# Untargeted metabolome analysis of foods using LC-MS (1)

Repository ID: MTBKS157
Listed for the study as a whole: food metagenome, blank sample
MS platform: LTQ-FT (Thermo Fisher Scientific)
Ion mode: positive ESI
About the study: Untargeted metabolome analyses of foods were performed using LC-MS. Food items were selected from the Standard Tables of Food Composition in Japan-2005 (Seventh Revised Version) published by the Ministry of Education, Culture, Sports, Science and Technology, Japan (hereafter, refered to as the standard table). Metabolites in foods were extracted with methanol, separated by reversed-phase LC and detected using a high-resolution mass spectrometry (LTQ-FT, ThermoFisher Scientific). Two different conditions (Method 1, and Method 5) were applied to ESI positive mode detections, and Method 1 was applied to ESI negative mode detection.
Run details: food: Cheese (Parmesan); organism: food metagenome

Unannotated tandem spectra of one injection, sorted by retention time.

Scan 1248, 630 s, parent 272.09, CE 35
182.39 / 3, 199.05 / 4, 214.29 / 9, 222.74 / 26, 223.99 / 14, 226.09 / 67, 226.85 / 5, 230.92 / 100, 244.02 / 30, 248.92 / 26, 250.98 / 11, 254.14 / 28, 259.90 / 31, 262.72 / 10, 266.85 / 11

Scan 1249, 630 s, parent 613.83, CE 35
381.23 / 3, 383.25 / 27, 384.39 / 15, 385.36 / 3, 399.23 / 82, 400.31 / 23, 416.58 / 4, 449.31 / 4, 483.46 / 17, 484.38 / 6, 497.21 / 3, 498.41 / 6, 499.39 / 100, 500.43 / 21, 507.43 / 18, 513.42 / 16, 514.36 / 10, 515.32 / 4, 529.45 / 4, 531.13 / 6, 540.30 / 4, 541.12 / 3, 543.12 / 3, 545.11 / 3, 566.47 / 5, 567.16 / 67, 568.20 / 44, 576.93 / 4, 590.54 / 3, 591.28 / 8, 595.19 / 16, 596.25 / 5, 597.37 / 3, 599.31 / 6, 601.20 / 3, 604.35 / 4

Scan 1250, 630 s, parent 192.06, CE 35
84.96 / 16, 111.22 / 10, 126.02 / 10, 150.89 / 57, 156.52 / 7, 167.07 / 6, 169.10 / 100, 170.27 / 21, 173.60 / 46, 184.92 / 26, 187.08 / 8

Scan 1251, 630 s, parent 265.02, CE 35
145.09 / 5, 151.08 / 2, 154.70 / 7, 159.01 / 4, 166.98 / 3, 170.88 / 5, 174.95 / 18, 184.60 / 8, 186.79 / 3, 188.62 / 23, 192.39 / 3, 198.16 / 4, 205.02 / 12, 210.13 / 10, 214.90 / 34, 217.10 / 10, 219.02 / 100, 221.06 / 17, 222.32 / 7, 223.99 / 38, 235.08 / 17, 237.06 / 23, 238.33 / 34, 241.64 / 12, 246.03 / 2, 247.15 / 24, 247.96 / 22, 250.73 / 6, 255.08 / 6, 255.97 / 11, 256.74 / 13

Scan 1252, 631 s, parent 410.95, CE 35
222.98 / 5, 263.27 / 6, 264.18 / 15, 268.03 / 9, 268.97 / 13, 283.33 / 3, 289.45 / 14, 296.76 / 67, 299.10 / 33, 303.23 / 6, 310.14 / 6, 315.11 / 19, 337.73 / 19, 345.32 / 48, 346.28 / 4, 348.10 / 6, 351.28 / 33, 353.71 / 9, 364.37 / 17, 365.31 / 14, 367.22 / 22, 372.83 / 38, 379.16 / 12, 382.48 / 8, 383.33 / 21, 384.05 / 4, 387.13 / 7, 388.19 / 100, 388.94 / 5, 392.93 / 77, 397.30 / 12, 399.40 / 52, 402.30 / 20, 405.18 / 15, 408.07 / 7, 410.69 / 14

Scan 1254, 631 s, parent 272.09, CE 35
182.27 / 7, 184.93 / 7, 213.00 / 4, 224.06 / 4, 225.91 / 100, 228.07 / 12, 230.87 / 86, 242.15 / 16, 244.06 / 37, 248.80 / 53, 251.01 / 15, 252.05 / 42, 254.36 / 39, 255.08 / 5, 259.63 / 23, 263.14 / 13, 267.63 / 8

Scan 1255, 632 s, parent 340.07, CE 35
179.98 / 3, 224.08 / 6, 224.89 / 11, 226.09 / 15, 226.88 / 9, 240.62 / 4, 244.73 / 4, 255.06 / 3, 259.06 / 4, 266.74 / 14, 283.22 / 100, 285.16 / 6, 286.22 / 5, 293.40 / 4, 294.82 / 5, 296.11 / 15, 297.03 / 12, 299.08 / 11, 305.06 / 3, 307.91 / 6, 311.03 / 3, 313.17 / 3, 316.97 / 26, 319.74 / 6, 321.26 / 6, 322.28 / 35, 323.30 / 19, 324.74 / 5, 325.53 / 4, 328.30 / 6, 330.57 / 30, 331.47 / 17

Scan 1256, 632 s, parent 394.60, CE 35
214.95 / 4, 232.84 / 2, 267.11 / 2, 281.05 / 5, 298.79 / 3, 315.08 / 3, 321.07 / 9, 325.19 / 3, 329.10 / 4, 332.58 / 5, 345.01 / 21, 348.89 / 7, 350.81 / 6, 354.58 / 3, 359.31 / 7, 363.21 / 5, 368.09 / 3, 371.31 / 100, 372.25 / 5, 373.76 / 6, 376.38 / 13, 377.22 / 13, 379.77 / 4, 385.26 / 30, 386.26 / 6, 387.19 / 3, 389.46 / 9

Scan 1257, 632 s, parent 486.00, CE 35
310.22 / 4, 315.28 / 3, 321.18 / 6, 328.82 / 4, 339.30 / 20, 346.24 / 3, 355.29 / 3, 356.22 / 6, 357.20 / 100, 358.26 / 28, 371.14 / 9, 372.03 / 3, 375.11 / 4, 391.24 / 5, 413.07 / 20, 414.31 / 3, 429.12 / 4, 433.01 / 4, 439.15 / 12, 440.07 / 15, 443.85 / 4, 445.02 / 3, 449.42 / 5, 450.35 / 9, 454.24 / 6, 456.12 / 4, 457.05 / 8, 458.14 / 7, 462.86 / 34, 465.61 / 3, 467.36 / 68, 468.30 / 16, 469.13 / 4, 470.15 / 8, 470.77 / 10, 477.36 / 6

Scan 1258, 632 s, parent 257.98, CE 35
129.15 / 5, 187.14 / 4, 198.96 / 100, 211.98 / 13, 214.98 / 89, 215.89 / 9, 217.00 / 52, 222.09 / 7, 229.81 / 6, 234.97 / 23, 239.04 / 6, 240.04 / 15, 241.22 / 3, 243.76 / 4, 246.10 / 5, 247.77 / 2, 249.70 / 60, 258.02 / 6

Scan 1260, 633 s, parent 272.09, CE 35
144.11 / 6, 197.19 / 17, 226.02 / 83, 227.16 / 8, 227.94 / 16, 230.89 / 39, 242.21 / 29, 248.78 / 100, 251.03 / 8, 254.10 / 86, 258.93 / 9, 263.13 / 71, 268.47 / 19

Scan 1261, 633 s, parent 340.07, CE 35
210.99 / 4, 224.01 / 4, 225.13 / 14, 226.04 / 9, 227.00 / 8, 245.11 / 4, 257.74 / 18, 261.31 / 21, 265.98 / 21, 266.94 / 45, 278.99 / 15, 283.17 / 70, 284.93 / 19, 293.06 / 15, 294.28 / 12, 295.96 / 78, 296.77 / 22, 297.46 / 31, 299.00 / 44, 313.28 / 12, 315.13 / 4, 317.29 / 23, 320.21 / 8, 321.61 / 100, 322.40 / 77, 323.30 / 87, 324.59 / 25, 330.72 / 47

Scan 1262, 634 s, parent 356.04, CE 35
281.68 / 3, 283.03 / 3, 298.05 / 3, 299.15 / 100, 300.13 / 12, 300.93 / 3, 310.20 / 3, 311.15 / 4, 312.35 / 4, 313.06 / 5, 315.01 / 4, 316.70 / 10, 317.64 / 3, 319.13 / 5, 320.38 / 4, 333.12 / 22, 337.21 / 10, 338.24 / 10, 339.03 / 2, 346.34 / 4, 347.47 / 6

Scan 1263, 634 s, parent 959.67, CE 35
515.29 / 2, 645.33 / 6, 713.19 / 3, 714.37 / 2, 729.42 / 14, 730.54 / 3, 745.39 / 100, 746.44 / 17, 795.38 / 2, 823.40 / 4, 829.50 / 5, 843.40 / 3, 844.45 / 2, 845.43 / 26, 846.48 / 5, 859.36 / 2

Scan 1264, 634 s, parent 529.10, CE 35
383.24 / 5, 399.27 / 94, 400.28 / 5, 413.14 / 12, 414.12 / 6, 415.21 / 100, 416.31 / 2, 429.07 / 3, 465.19 / 12, 483.11 / 14, 505.74 / 5, 506.66 / 2, 511.26 / 4, 513.21 / 17, 514.27 / 7

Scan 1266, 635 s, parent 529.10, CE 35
383.26 / 5, 399.26 / 96, 400.26 / 4, 413.12 / 15, 414.10 / 8, 415.17 / 100, 416.28 / 4, 429.12 / 4, 455.78 / 2, 465.16 / 11, 482.51 / 3, 483.13 / 8, 506.07 / 2, 511.10 / 5, 513.21 / 19, 514.30 / 4

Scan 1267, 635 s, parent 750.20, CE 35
419.27 / 9, 439.16 / 8, 515.34 / 45, 516.47 / 33, 518.61 / 8, 519.31 / 63, 520.39 / 47, 568.28 / 13, 585.16 / 10, 603.31 / 10, 629.11 / 10, 633.47 / 8, 635.35 / 10, 636.75 / 8, 641.23 / 8, 643.17 / 14, 645.23 / 8, 651.55 / 8, 652.64 / 20, 653.66 / 20, 654.44 / 14, 655.32 / 8, 659.16 / 11, 667.38 / 24, 668.42 / 30, 669.40 / 11, 670.80 / 15, 686.74 / 11, 699.81 / 8, 704.41 / 14, 718.08 / 9, 726.88 / 100, 727.56 / 14, 732.24 / 16, 736.66 / 10, 741.19 / 14

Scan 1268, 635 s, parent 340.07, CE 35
126.81 / 13, 194.09 / 16, 196.95 / 4, 211.96 / 3, 224.11 / 3, 225.08 / 6, 227.14 / 6, 257.27 / 16, 266.13 / 39, 267.13 / 12, 277.37 / 3, 279.25 / 29, 283.11 / 20, 284.26 / 4, 285.28 / 21, 292.84 / 6, 294.06 / 19, 294.92 / 3, 295.98 / 12, 296.96 / 29, 299.03 / 10, 303.29 / 12, 304.88 / 3, 313.20 / 5, 316.80 / 57, 321.17 / 26, 322.23 / 100, 323.17 / 90, 324.09 / 17, 324.81 / 39, 326.40 / 3, 327.39 / 7, 328.28 / 5, 330.65 / 37, 331.43 / 51, 339.78 / 11

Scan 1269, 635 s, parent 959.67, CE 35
515.42 / 2, 645.21 / 7, 713.16 / 3, 729.40 / 16, 730.50 / 4, 745.37 / 100, 746.42 / 22, 795.23 / 4, 823.35 / 3, 829.36 / 4, 841.38 / 2, 844.85 / 2, 845.51 / 28, 846.46 / 4, 859.30 / 3

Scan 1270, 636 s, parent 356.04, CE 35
273.13 / 2, 281.85 / 6, 283.15 / 9, 284.23 / 3, 293.21 / 2, 299.08 / 100, 300.28 / 15, 301.34 / 5, 309.41 / 4, 310.21 / 3, 310.98 / 3, 312.92 / 3, 315.05 / 4, 316.77 / 7, 317.96 / 2, 319.25 / 4, 320.16 / 5, 327.28 / 2, 328.96 / 3, 332.88 / 10, 335.74 / 2, 337.21 / 39, 338.27 / 17, 340.70 / 3, 341.74 / 4, 346.15 / 10, 347.04 / 17, 347.71 / 9, 356.16 / 5

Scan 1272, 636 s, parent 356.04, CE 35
198.03 / 13, 211.94 / 5, 240.98 / 12, 242.90 / 10, 254.23 / 4, 273.81 / 6, 274.83 / 6, 282.27 / 14, 292.10 / 2, 297.84 / 8, 299.12 / 80, 299.96 / 9, 301.02 / 9, 302.22 / 9, 310.60 / 27, 312.20 / 4, 312.91 / 2, 315.17 / 23, 316.72 / 11, 319.45 / 19, 320.18 / 5, 322.72 / 5, 326.04 / 4, 327.12 / 6, 332.42 / 5, 333.11 / 30, 337.45 / 100, 338.34 / 56, 347.27 / 10, 356.20 / 8

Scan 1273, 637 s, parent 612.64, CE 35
381.23 / 3, 383.25 / 16, 399.32 / 100, 467.04 / 6, 483.45 / 11, 497.33 / 2, 498.42 / 10, 499.37 / 70, 500.26 / 2, 501.33 / 3, 502.22 / 5, 503.46 / 3, 513.19 / 19, 520.22 / 2, 530.16 / 3, 531.25 / 7, 538.75 / 3, 545.22 / 4, 549.16 / 4, 566.20 / 5, 567.22 / 10, 587.83 / 3, 588.99 / 10, 589.91 / 4, 594.55 / 4, 595.37 / 4, 596.45 / 3

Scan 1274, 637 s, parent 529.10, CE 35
383.26 / 5, 399.22 / 100, 400.17 / 3, 413.10 / 10, 414.28 / 8, 415.19 / 92, 416.27 / 2, 465.18 / 13, 483.11 / 11, 505.42 / 3, 506.34 / 2, 511.26 / 4, 513.19 / 18, 514.36 / 4

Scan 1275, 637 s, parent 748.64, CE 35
337.26 / 19, 514.68 / 12, 515.33 / 52, 516.10 / 11, 517.42 / 10, 518.38 / 24, 519.40 / 100, 533.09 / 6, 535.18 / 5, 567.44 / 5, 585.22 / 7, 593.76 / 5, 619.59 / 6, 629.19 / 10, 631.04 / 7, 632.75 / 5, 633.58 / 16, 634.41 / 9, 635.51 / 7, 638.19 / 7, 649.61 / 5, 651.45 / 71, 652.58 / 23, 664.52 / 13, 666.49 / 4, 667.47 / 88, 668.51 / 29, 676.12 / 5, 683.47 / 8, 684.30 / 4, 699.54 / 6, 710.84 / 5, 725.48 / 4, 730.18 / 20, 731.16 / 8, 739.90 / 5

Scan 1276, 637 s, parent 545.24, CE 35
415.16 / 100, 416.22 / 13, 429.13 / 3, 430.18 / 3, 431.19 / 4, 445.24 / 2, 499.11 / 4, 527.18 / 3

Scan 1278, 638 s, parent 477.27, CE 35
331.22 / 100, 453.81 / 3, 459.16 / 3

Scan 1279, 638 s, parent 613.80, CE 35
253.03 / 3, 381.32 / 4, 383.21 / 38, 384.28 / 11, 385.37 / 3, 399.25 / 100, 400.30 / 21, 467.59 / 3, 468.35 / 3, 483.41 / 18, 484.52 / 6, 498.39 / 3, 499.32 / 79, 500.37 / 19, 503.49 / 5, 506.48 / 3, 507.35 / 29, 512.73 / 3, 513.43 / 18, 514.30 / 9, 515.41 / 6, 531.21 / 7, 532.35 / 3, 540.30 / 4, 549.38 / 4, 550.33 / 3, 552.29 / 3, 567.31 / 9, 568.15 / 7, 582.50 / 3, 590.36 / 7, 591.29 / 12, 595.34 / 5, 596.29 / 4, 598.33 / 3, 599.35 / 4

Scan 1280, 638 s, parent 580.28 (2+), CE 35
384.23 / 8, 399.09 / 9, 400.44 / 9, 415.31 / 20, 434.79 / 9, 499.95 / 5, 501.27 / 7, 507.36 / 100, 513.41 / 29, 514.44 / 18, 515.53 / 32, 516.39 / 9, 529.31 / 17, 531.34 / 12, 545.04 / 27, 546.19 / 11, 548.38 / 14, 556.41 / 9, 557.02 / 53, 557.69 / 11, 614.39 / 12, 629.25 / 14, 629.91 / 5, 630.61 / 17, 631.58 / 6, 642.73 / 7, 644.74 / 7, 645.40 / 64, 646.42 / 30, 648.57 / 5, 745.40 / 5, 760.20 / 24, 761.19 / 16, 775.07 / 20, 776.15 / 12, 777.28 / 12

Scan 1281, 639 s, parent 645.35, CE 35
415.23 / 34, 416.20 / 4, 481.23 / 5, 499.31 / 19, 514.48 / 7, 515.36 / 100, 516.35 / 20, 517.22 / 6, 529.20 / 9, 530.20 / 6, 531.21 / 10, 543.27 / 2, 545.20 / 5, 563.26 / 5, 571.79 / 2, 581.17 / 4, 599.19 / 6, 627.26 / 3

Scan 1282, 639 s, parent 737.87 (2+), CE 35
399.26 / 9, 499.35 / 26, 500.43 / 12, 514.52 / 10, 515.38 / 69, 523.31 / 9, 613.31 / 20, 614.36 / 20, 615.36 / 39, 616.45 / 10, 629.28 / 48, 630.33 / 29, 631.37 / 14, 645.41 / 37, 664.58 / 36, 692.48 / 12, 714.40 / 21, 715.22 / 15, 729.44 / 100, 730.45 / 33, 731.41 / 14, 759.22 / 15, 775.31 / 13, 829.47 / 26, 830.44 / 17, 843.43 / 14, 844.41 / 19, 845.43 / 47, 846.40 / 14, 859.36 / 35, 860.36 / 30, 861.40 / 23, 959.48 / 25, 960.54 / 10, 961.49 / 17, 975.40 / 34

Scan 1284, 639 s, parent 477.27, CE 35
331.21 / 100, 453.72 / 5, 454.53 / 7, 459.01 / 3

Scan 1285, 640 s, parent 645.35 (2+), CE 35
415.19 / 35, 416.25 / 4, 481.27 / 4, 499.34 / 42, 515.28 / 100, 516.31 / 18, 517.19 / 3, 529.22 / 10, 530.32 / 6, 531.29 / 7, 545.24 / 4, 563.21 / 4, 571.86 / 3, 581.24 / 3, 599.26 / 6, 621.95 / 2, 627.21 / 3, 629.42 / 2, 745.30 / 2, 759.29 / 3, 760.28 / 4, 761.25 / 2, 775.25 / 9, 776.32 / 3

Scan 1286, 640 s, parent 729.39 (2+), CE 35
383.27 / 3, 399.34 / 4, 415.20 / 3, 483.51 / 4, 499.38 / 41, 500.33 / 13, 515.36 / 100, 516.35 / 23, 529.29 / 5, 530.24 / 3, 547.31 / 5, 611.34 / 12, 612.44 / 9, 613.37 / 6, 614.36 / 6, 615.36 / 8, 629.35 / 9, 630.39 / 3, 656.37 / 19, 683.27 / 3, 706.31 / 3, 713.51 / 10, 714.47 / 5, 715.39 / 3, 745.35 / 11, 746.47 / 3, 759.41 / 4, 829.44 / 5, 843.36 / 3, 844.34 / 4, 845.47 / 7, 959.42 / 8, 960.51 / 3, 975.47 / 3, 1059.53 / 3, 1075.46 / 3

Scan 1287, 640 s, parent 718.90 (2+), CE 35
383.24 / 12, 388.57 / 12, 483.55 / 16, 494.17 / 20, 499.36 / 30, 501.07 / 39, 504.20 / 24, 551.28 / 30, 564.45 / 23, 566.79 / 23, 599.33 / 22, 603.60 / 17, 610.44 / 15, 623.33 / 19, 628.25 / 22, 645.05 / 18, 645.83 / 37, 651.46 / 58, 661.22 / 50, 665.48 / 21, 669.76 / 22, 685.94 / 12, 688.24 / 38, 692.22 / 11, 695.50 / 100, 696.64 / 22, 700.18 / 12, 713.46 / 13, 775.15 / 20, 800.11 / 12, 815.24 / 11, 823.35 / 16, 884.68 / 11, 885.53 / 18, 1053.74 / 25, 1146.49 / 12

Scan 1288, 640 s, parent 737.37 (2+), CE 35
499.40 / 19, 513.28 / 9, 515.39 / 71, 613.30 / 38, 614.46 / 33, 615.38 / 30, 629.33 / 60, 630.30 / 41, 631.38 / 16, 645.37 / 39, 646.41 / 8, 664.09 / 38, 665.05 / 9, 668.45 / 19, 669.46 / 17, 713.51 / 12, 714.39 / 22, 715.42 / 11, 728.39 / 9, 729.46 / 100, 730.39 / 22, 759.27 / 22, 760.32 / 11, 820.58 / 10, 828.35 / 9, 829.53 / 52, 843.42 / 19, 844.28 / 33, 845.40 / 61, 846.49 / 14, 859.38 / 67, 860.31 / 44, 861.49 / 22, 959.39 / 36, 960.42 / 15, 975.38 / 26

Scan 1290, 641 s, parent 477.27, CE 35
331.19 / 100

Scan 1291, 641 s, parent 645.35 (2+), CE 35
415.21 / 44, 416.22 / 5, 481.17 / 3, 499.32 / 43, 513.18 / 2, 515.30 / 100, 516.37 / 18, 517.32 / 3, 529.17 / 5, 530.28 / 5, 531.26 / 4, 545.20 / 3, 563.19 / 5, 571.78 / 2, 581.22 / 2, 599.36 / 3, 627.29 / 4, 759.23 / 3, 760.02 / 2, 775.21 / 5, 776.20 / 4

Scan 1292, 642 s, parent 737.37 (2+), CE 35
499.35 / 14, 500.23 / 13, 513.25 / 16, 514.43 / 21, 515.36 / 71, 613.35 / 25, 614.25 / 36, 615.34 / 33, 629.37 / 71, 630.41 / 19, 631.43 / 14, 645.14 / 45, 663.89 / 74, 664.56 / 40, 668.68 / 22, 669.47 / 47, 713.61 / 24, 714.65 / 34, 715.44 / 12, 728.62 / 14, 729.42 / 100, 730.48 / 30, 759.31 / 13, 821.62 / 11, 829.43 / 27, 843.33 / 17, 844.45 / 33, 845.44 / 61, 846.50 / 15, 859.33 / 55, 860.39 / 38, 861.48 / 25, 959.46 / 41, 960.46 / 28, 975.35 / 36, 976.50 / 12

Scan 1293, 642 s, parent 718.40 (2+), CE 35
499.42 / 25, 501.28 / 24, 503.51 / 33, 504.43 / 32, 505.22 / 9, 515.66 / 8, 537.40 / 8, 549.00 / 10, 551.45 / 14, 557.49 / 12, 565.39 / 8, 571.37 / 8, 572.76 / 8, 584.49 / 8, 587.32 / 11, 609.22 / 13, 611.27 / 9, 618.33 / 18, 624.03 / 8, 629.38 / 19, 637.29 / 12, 645.14 / 9, 651.55 / 100, 655.67 / 8, 683.47 / 14, 695.28 / 15, 696.02 / 37, 700.30 / 29, 701.25 / 29, 702.63 / 14, 703.88 / 8, 709.23 / 12, 710.64 / 31, 711.50 / 29, 718.30 / 16, 813.58 / 8

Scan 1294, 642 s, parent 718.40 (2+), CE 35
385.27 / 6, 499.10 / 9, 500.49 / 7, 501.49 / 11, 502.23 / 8, 503.87 / 21, 508.06 / 8, 545.38 / 7, 607.88 / 7, 609.32 / 15, 642.48 / 6, 645.30 / 20, 659.18 / 12, 660.22 / 11, 661.33 / 14, 664.93 / 6, 674.99 / 19, 682.50 / 5, 683.67 / 9, 686.33 / 10, 689.36 / 8, 695.28 / 100, 695.95 / 50, 700.75 / 10, 709.02 / 8, 760.29 / 15, 775.39 / 13, 776.40 / 14, 822.15 / 9, 905.11 / 6, 928.72 / 8, 943.37 / 6, 949.47 / 6, 1050.38 / 6, 1246.72 / 7, 1395.65 / 5
